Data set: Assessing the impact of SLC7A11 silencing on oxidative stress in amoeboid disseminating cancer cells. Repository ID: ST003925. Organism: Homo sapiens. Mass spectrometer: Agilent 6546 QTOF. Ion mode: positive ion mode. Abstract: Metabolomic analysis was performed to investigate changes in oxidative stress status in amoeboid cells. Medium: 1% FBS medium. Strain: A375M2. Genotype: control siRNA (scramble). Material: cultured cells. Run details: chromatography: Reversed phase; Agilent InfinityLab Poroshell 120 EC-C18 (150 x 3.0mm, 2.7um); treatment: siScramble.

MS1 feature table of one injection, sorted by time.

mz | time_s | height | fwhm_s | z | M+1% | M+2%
218.889 | 548 | 1.1e4 | 58 | - | - | -
239.966 | 548 | 9.8e3 | 19 | - | - | -
102.943 | 548 | 8.3e3 | 18 | - | - | -
352.338 | 548 | 5.8e3 | 21 | - | - | -
212.879 | 549 | 5.5e3 | 19 | - | - | -
396.887 | 550 | 6.4e3 | 8 | - | - | -
124.075 | 551 | 9.3e3 | 6 | - | - | -
212.040 | 551 | 5.6e3 | 4 | - | - | -
363.161 | 552 | 1.2e4 | 8 | 1 | 23 | -
193.094 | 553 | 1.0e4 | 7 | - | - | -
102.091 | 553 | 7.4e3 | 8 | - | - | -
124.042 | 553 | 6.5e3 | 17 | - | - | -
725.998 | 553 | 5.9e3 | 10 | - | - | -
128.001 | 554 | 2.0e4 | 16 | - | - | -
143.996 | 554 | 1.1e4 | 16 | - | - | -
123.045 | 554 | 1.0e4 | 10 | - | - | -
348.054 | 554 | 7.9e3 | 14 | - | - | -
339.084 | 554 | 6.2e3 | 14 | - | - | -
303.061 | 554 | 5.9e3 | 14 | - | - | -
224.905 | 554 | 5.9e3 | 18 | - | - | -
506.074 | 555 | 2.8e4 | 13 | - | - | -
242.916 | 555 | 2.6e4 | 16 | - | - | -
566.977 | 555 | 1.5e4 | 14 | - | - | -
307.139 | 555 | 1.5e4 | 7 | - | - | -
488.132 | 555 | 9.3e3 | 5 | - | - | -
299.996 | 555 | 7.9e3 | 13 | - | - | -
192.032 | 555 | 7.5e3 | 14 | - | - | -
107.049 | 555 | 7.3e3 | 7 | - | - | -
333.072 | 555 | 7.2e3 | 13 | - | - | -
253.540 | 555 | 7.0e3 | 12 | - | - | -
359.978 | 555 | 6.2e3 | 14 | - | - | -
525.003 | 555 | 6.2e3 | 4 | - | - | -
497.116 | 555 | 6.1e3 | 14 | - | - | -
521.037 | 555 | 5.9e3 | 5 | - | - | -
329.109 | 556 | 2.7e4 | 6 | 1 | 15 | -
128.059 | 556 | 2.6e4 | 14 | - | - | -
329.062 | 556 | 2.4e4 | 12 | - | - | -
363.991 | 556 | 1.9e4 | 14 | - | - | -
351.091 | 556 | 1.7e4 | 5 | - | - | -
165.054 | 556 | 1.1e4 | 7 | - | - | -
